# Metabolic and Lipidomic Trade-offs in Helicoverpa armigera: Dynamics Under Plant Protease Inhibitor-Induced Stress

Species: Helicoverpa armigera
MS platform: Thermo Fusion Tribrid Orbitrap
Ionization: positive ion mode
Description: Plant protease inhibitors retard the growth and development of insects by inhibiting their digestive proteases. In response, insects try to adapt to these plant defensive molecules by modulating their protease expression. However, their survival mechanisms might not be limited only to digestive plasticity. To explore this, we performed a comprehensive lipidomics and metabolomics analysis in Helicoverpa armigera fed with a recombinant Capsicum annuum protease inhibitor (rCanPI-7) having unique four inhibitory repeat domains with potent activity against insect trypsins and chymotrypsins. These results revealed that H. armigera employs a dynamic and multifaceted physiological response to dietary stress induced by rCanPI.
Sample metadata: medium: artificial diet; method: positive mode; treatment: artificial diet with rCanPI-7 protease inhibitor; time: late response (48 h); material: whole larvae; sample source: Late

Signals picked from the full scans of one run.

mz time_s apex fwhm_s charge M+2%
309.108 46 1.0e5 7 - -
538.277 46 1.0e5 9 - -
327.262 46 1.0e5 7 - -
622.271 46 9.4e4 13 - -
699.361 46 8.8e4 7 - -
462.264 46 8.4e4 9 - -
281.220 46 7.9e4 7 - -
410.227 46 6.7e4 9 - -
329.134 46 6.7e4 9 - -
267.097 46 5.8e4 9 - -
586.331 46 5.7e4 15 - -
524.258 46 5.6e4 7 - -
359.144 46 5.6e4 7 - -
393.201 46 5.1e4 16 - -
357.165 46 4.4e4 7 - -
441.293 48 6.2e5 13 1 -
412.243 48 6.1e5 11 1 -
367.137 48 5.4e5 11 1 -
566.305 48 4.3e5 11 1 -
548.295 48 2.8e5 11 1 -
479.248 48 2.2e5 18 1 -
405.092 48 1.9e5 11 - -
464.297 48 1.6e5 13 1 -
288.178 48 1.1e5 11 - -
341.134 48 8.9e4 7 - -
382.256 48 7.2e4 13 - -
413.154 48 6.5e4 11 - -
257.173 48 6.5e4 16 - -
399.175 48 6.0e4 13 - -
347.240 48 5.9e4 9 - -
576.233 48 5.8e4 9 - -
389.118 48 5.8e4 16 - -
529.238 48 4.7e4 9 - -
270.168 48 4.5e4 9 - -
510.279 49 8.9e5 11 1 -
443.237 49 5.4e5 11 1 -
309.204 49 3.5e5 18 1 -
308.220 49 3.0e5 9 1 -
526.274 49 2.9e5 11 1 -
385.196 49 2.1e5 16 1 -
943.521 49 1.9e5 11 1 -
395.216 49 1.8e5 11 - -
381.165 49 1.4e5 15 - -
285.108 49 1.4e5 11 - -
548.235 49 1.3e5 13 1 -
422.308 49 1.2e5 9 - -
337.139 49 9.8e4 15 - -
387.211 49 9.2e4 11 - -
356.277 49 9.0e4 18 - -
255.157 49 8.8e4 20 - -
481.324 49 8.3e4 9 - -
586.250 49 6.9e4 9 - -
287.183 49 6.3e4 7 - -
735.391 49 6.1e4 15 - -
415.199 49 6.1e4 7 - -
293.113 49 6.0e4 16 - -
290.205 49 5.5e4 7 - -
397.159 49 5.3e4 9 - -
347.180 49 5.1e4 13 - -
433.172 49 5.1e4 7 - -
430.313 49 5.1e4 7 - -
399.078 49 4.9e4 9 - -
439.277 49 4.5e4 9 - -
325.139 49 4.5e4 9 - -
256.189 49 4.3e4 18 - -
508.264 51 5.3e5 11 1 -
552.267 51 4.2e5 9 1 -
275.198 51 3.9e5 24 - -
291.193 51 3.9e5 18 1 -
328.222 51 3.0e5 7 - -
320.216 51 2.7e5 18 - -
399.283 51 2.5e5 11 - -
344.210 51 2.4e5 7 - -
590.302 51 2.1e5 11 1 -
346.256 51 1.7e5 27 - -
334.293 51 1.6e5 9 - -
398.287 51 1.5e5 9 - -
407.157 51 1.5e5 9 - -
341.170 51 1.1e5 11 - -
462.339 51 1.1e5 7 - -
339.154 51 1.1e5 16 - -
222.028 51 1.1e5 16 - -
512.295 51 1.1e5 11 - -
413.191 51 1.0e5 16 - -
456.329 51 9.7e4 9 - -
480.304 51 9.2e4 7 - -
457.216 51 8.9e4 13 - -
446.308 51 8.5e4 9 - -
312.249 51 8.2e4 7 - -
574.248 51 8.1e4 7 - -
536.321 51 7.5e4 9 - -
327.214 51 7.3e4 22 - -
265.178 51 6.9e4 16 - -
325.199 51 6.8e4 15 - -
384.272 51 6.0e4 16 - -
590.222 51 5.6e4 7 - -
367.206 51 5.5e4 11 - -
334.235 51 5.4e4 7 - -
455.201 51 5.1e4 13 - -
309.144 51 4.6e4 9 - -
365.170 53 1.1e6 11 1 8
481.264 53 6.1e5 11 1 -
295.128 53 5.3e5 11 1 -
311.219 53 4.8e5 22 1 -
358.225 53 4.4e5 9 1 -
592.298 53 4.4e5 9 1 -
395.180 53 3.3e5 18 1 -
405.272 53 2.9e5 16 1 -
458.344 53 2.8e5 9 - -
482.290 53 2.7e5 13 1 -
570.255 53 2.2e5 9 1 -
474.258 53 2.1e5 11 - -
490.253 53 2.0e5 11 - -
297.144 53 2.0e5 13 - -
439.206 53 1.6e5 11 - -
344.241 53 1.4e5 13 - -
411.175 53 1.3e5 15 - -
391.183 53 1.3e5 15 - -
538.256 53 1.2e5 9 - -
363.154 53 1.2e5 13 - -
302.194 53 1.1e5 11 - -
273.183 53 1.1e5 18 - -
427.264 53 1.1e5 16 - -
269.079 53 1.0e5 7 - -
466.172 53 9.2e4 9 - -
513.242 53 9.2e4 13 - -
358.256 53 8.6e4 15 - -
430.277 53 8.5e4 11 - -
399.212 53 8.4e4 18 - -
461.238 53 7.6e4 13 - -
449.146 53 7.3e4 9 - -
401.155 53 7.2e4 15 - -
519.220 53 6.5e4 9 - -
536.258 53 6.5e4 13 - -
566.341 53 6.3e4 13 - -
369.222 53 5.9e4 15 - -
520.264 53 5.8e4 13 - -
331.265 53 5.1e4 13 - -
307.128 53 5.0e4 9 - -
758.565 53 5.0e4 15 - -
532.260 53 4.8e4 20 - -
297.240 55 1.0e6 13 1 -
371.217 55 1.0e6 9 1 -
532.300 55 1.0e6 11 1 -
463.254 55 7.5e5 9 1 -
483.340 55 7.1e5 9 1 -
448.303 55 7.1e5 9 1 -
430.292 55 5.1e5 9 1 -
517.327 55 4.0e5 11 1 -
536.293 55 3.5e5 13 - -
572.292 55 3.1e5 11 1 -
465.291 55 2.9e5 11 1 -
441.155 55 2.8e5 9 1 -
504.269 55 2.8e5 11 1 -
502.240 55 2.3e5 9 1 -
464.280 55 2.2e5 13 - -
488.295 55 2.2e5 11 - -
333.261 55 2.0e5 11 - -
516.305 55 1.9e5 13 - -
288.251 55 1.8e5 11 - -
349.196 55 1.6e5 13 - -
393.165 55 1.5e5 15 - -
403.199 55 1.5e5 9 - -
347.159 55 1.4e5 11 - -
576.324 55 1.2e5 9 - -
281.170 55 1.2e5 13 - -
306.204 55 1.2e5 11 - -
554.282 55 1.2e5 7 - -
492.313 55 1.0e5 9 - -
307.188 55 8.1e4 18 - -
402.282 55 7.9e4 18 - -
649.378 55 7.9e4 7 - -
279.155 55 7.7e4 13 - -
522.282 55 7.2e4 9 - -
941.504 55 7.2e4 9 - -
534.278 55 6.6e4 9 - -
526.310 55 6.2e4 9 - -
327.154 55 5.1e4 16 - -
383.240 55 4.7e4 9 - -
671.362 55 4.5e4 13 - -
315.251 57 4.7e5 11 1 -
355.243 57 4.4e5 11 1 -
351.212 57 4.3e5 15 1 -
401.298 57 3.9e5 11 1 -
267.121 57 2.8e5 18 - -
372.241 57 2.7e5 7 1 -
515.258 57 2.6e5 9 1 -
580.357 57 2.4e5 9 - -
441.128 57 2.4e5 11 1 -
369.167 57 2.1e5 9 - -
269.113 57 2.1e5 7 - -
253.139 57 2.0e5 9 - -
281.100 57 1.9e5 9 - -
412.282 57 1.8e5 9 1 -
329.230 57 1.8e5 16 - -
596.352 57 1.7e5 9 - -
424.303 57 1.7e5 9 - -
431.215 57 1.6e5 9 - -
508.300 57 1.4e5 11 - -
379.256 57 1.3e5 11 - -
409.232 57 1.3e5 11 - -
276.202 57 9.0e4 15 - -
261.219 57 8.5e4 15 - -
289.178 57 8.4e4 18 - -
323.160 57 8.0e4 13 - -
321.204 57 7.0e4 13 - -
784.580 57 6.0e4 11 - -
533.337 57 5.7e4 7 - -
341.229 57 5.6e4 15 - -
475.277 59 8.6e5 11 - -
293.209 59 8.0e5 25 - -
432.235 59 6.8e5 18 1 -
260.257 59 4.9e5 11 - -
394.233 59 3.7e5 11 1 -
409.159 59 3.4e5 11 1 -
477.303 59 3.1e5 9 - -
494.329 59 2.7e5 11 1 -
370.329 59 2.5e5 11 1 -
349.175 59 2.4e5 13 1 -
258.277 59 2.4e5 14 - -
331.245 59 2.3e5 16 1 -
356.144 59 1.6e5 7 - -
499.284 59 1.4e5 9 - -
338.266 59 1.2e5 20 - -
272.257 59 9.5e4 13 - -
530.225 59 9.3e4 7 - -
267.194 59 8.7e4 16 - -
467.201 59 7.2e4 7 - -
376.303 59 7.0e4 11 - -
371.252 59 5.6e4 20 - -
386.287 59 5.6e4 9 - -
407.277 59 5.4e4 7 - -
375.209 59 5.4e4 11 - -
374.287 59 4.8e4 15 - -
574.307 60 8.2e5 16 1 -
445.324 60 6.6e5 11 1 -
556.357 60 5.2e5 9 - -
351.250 60 3.1e5 11 - -
408.308 60 3.1e5 7 - -
441.222 60 2.7e5 22 - -
412.303 60 2.3e5 13 - -
578.340 60 1.4e5 9 - -
377.170 60 1.2e5 22 - -
394.293 60 1.2e5 9 - -
510.315 60 9.2e4 9 - -
421.196 60 6.0e4 13 - -
253.178 60 5.2e4 13 - -
489.311 60 4.4e4 9 - -
476.274 62 1.2e6 11 1 -
425.227 62 1.0e6 16 1 -
379.185 62 6.0e5 18 1 -
318.189 62 5.6e5 11 1 -
348.308 62 5.6e5 11 - -
423.282 62 4.6e5 29 1 -
445.209 62 3.9e5 13 - -
323.219 62 2.3e5 34 - -
483.165 62 2.2e5 11 - -
460.360 62 1.7e5 7 - -
396.248 62 1.3e5 9 - -
429.065 62 1.2e5 9 - -
372.287 62 1.1e5 7 - -
445.264 62 7.9e4 22 - -
383.217 64 8.4e5 18 1 -
381.201 64 7.1e5 20 - -
465.024 64 4.7e5 9 1 65
649.522 64 4.7e5 7 1 -
397.196 64 4.1e5 31 1 -
507.232 64 2.1e5 7 - -
427.068 64 2.1e5 9 - -
362.287 64 1.8e5 9 - -
301.163 64 1.7e5 7 - -
294.212 64 1.7e5 22 - -
414.212 64 1.6e5 11 - -
404.298 64 1.6e5 13 - -
421.314 64 1.5e5 9 - -
269.173 64 1.4e5 9 - -
511.324 64 1.3e5 9 - -
444.094 64 1.2e5 13 - -
807.580 64 1.2e5 7 - -
661.271 64 8.1e4 18 - -
453.164 66 1.1e6 9 1 -
340.280 66 8.5e5 9 1 -
275.624 66 5.1e5 9 - -
272.930 66 4.9e5 9 - -
503.308 66 3.5e5 9 1 -
356.253 66 3.4e5 9 - -
277.279 66 3.2e5 11 - -
263.079 66 2.1e5 9 - -
460.266 66 2.0e5 13 - -
688.474 66 1.8e5 7 - -
809.596 66 1.3e5 11 - -
398.239 66 1.2e5 9 - -
428.246 66 1.1e5 18 - -
285.132 66 1.1e5 11 - -
485.286 66 7.2e4 49 - -
435.211 68 7.8e5 11 1 -
275.266 68 6.9e5 11 - -
274.255 68 5.1e5 11 - -
341.194 68 2.8e5 11 - -
363.212 68 2.1e5 40 - -
376.267 68 1.8e5 11 - -
437.191 68 1.7e5 9 - -
397.256 68 1.5e5 11 - -
414.282 68 1.5e5 11 - -
381.222 68 9.1e4 34 - -
328.246 68 8.7e4 20 - -
372.345 68 7.9e4 18 - -
379.206 68 7.8e4 36 - -
467.298 68 7.2e4 22 - -
339.214 68 7.1e4 25 - -
371.277 69 4.1e5 14 - -
274.293 69 2.7e5 13 - -
274.297 69 2.3e5 9 - -
274.004 69 1.5e5 11 - -
382.205 69 1.5e5 16 - -
427.243 71 5.0e5 16 - -
411.269 71 4.0e5 16 1 -
305.209 71 2.7e5 18 - -
423.211 71 2.5e5 29 1 -
369.261 71 2.1e5 22 - -
442.350 71 1.9e5 18 - -
375.154 71 1.1e5 11 - -
876.518 71 9.7e4 51 - -
316.282 73 1.1e6 9 1 -
494.284 73 4.5e5 16 1 -
409.253 73 3.9e5 20 1 -
334.293 73 3.5e5 9 - -
359.180 73 2.6e5 11 1 -
440.334 73 2.1e5 23 1 -
407.238 73 1.9e5 20 - -
616.430 73 1.3e5 7 - -
321.204 73 1.2e5 9 - -
660.456 73 1.0e5 7 - -
381.249 73 1.0e5 7 - -
368.247 73 9.8e4 29 - -
482.308 73 8.1e4 20 - -
230.246 73 6.8e4 9 - -
494.248 73 6.3e4 9 - -
289.178 73 6.2e4 9 - -
387.190 75 1.1e6 9 1 -
450.318 75 9.6e5 13 1 -
329.241 75 6.0e5 11 1 -
432.308 75 4.2e5 11 1 -
425.146 75 4.0e5 11 1 -
359.255 75 3.5e5 11 1 -
343.293 75 3.5e5 11 1 -
355.261 75 3.0e5 7 - -
414.297 75 2.8e5 11 1 -
440.274 75 2.8e5 11 1 -
475.290 75 2.3e5 11 1 -
409.172 75 2.0e5 9 - -
560.329 75 1.7e5 13 - -
490.290 75 1.4e5 13 - -
592.297 75 1.1e5 11 - -
432.248 75 1.0e5 11 - -
309.204 75 1.0e5 15 - -
365.275 75 9.8e4 11 - -
641.266 75 9.5e4 13 - -
341.230 75 8.3e4 22 - -
472.300 75 8.1e4 9 - -
373.173 75 7.8e4 15 - -
660.212 75 5.8e4 11 - -
445.285 75 5.7e4 20 - -
345.201 75 5.5e4 16 - -
487.263 75 5.1e4 11 - -
431.228 75 4.9e4 9 - -
880.548 75 4.4e4 20 - -
254.246 77 1.2e6 9 1 -
463.254 77 1.1e6 11 1 7
373.271 77 5.6e5 9 1 -
408.272 77 4.7e5 13 - -
619.284 77 4.6e5 13 1 -
663.286 77 2.9e5 24 1 -
409.303 77 2.6e5 13 - -
636.310 77 1.8e5 13 1 -
478.334 77 1.7e5 15 1 -
513.398 77 1.5e5 9 - -
469.262 77 1.5e5 22 - -
576.323 77 1.4e5 11 1 -
530.285 77 1.3e5 13 - -
300.287 77 1.3e5 13 - -
351.223 77 1.2e5 13 - -
576.303 77 1.1e5 13 - -
639.248 77 1.0e5 13 - -
357.199 77 9.3e4 18 - -
513.300 77 9.3e4 9 - -
391.282 77 9.1e4 11 - -
485.235 77 8.7e4 13 - -
301.174 77 8.2e4 11 - -
315.157 77 7.7e4 11 - -
721.400 77 7.6e4 9 - -
520.337 77 7.6e4 20 - -
388.303 77 6.7e4 27 - -
404.217 77 6.6e4 7 - -
461.308 77 6.6e4 13 - -
302.267 77 6.6e4 7 - -
273.183 77 6.1e4 16 - -
655.222 77 6.0e4 9 - -
365.170 77 5.9e4 9 - -
349.196 77 5.9e4 11 - -
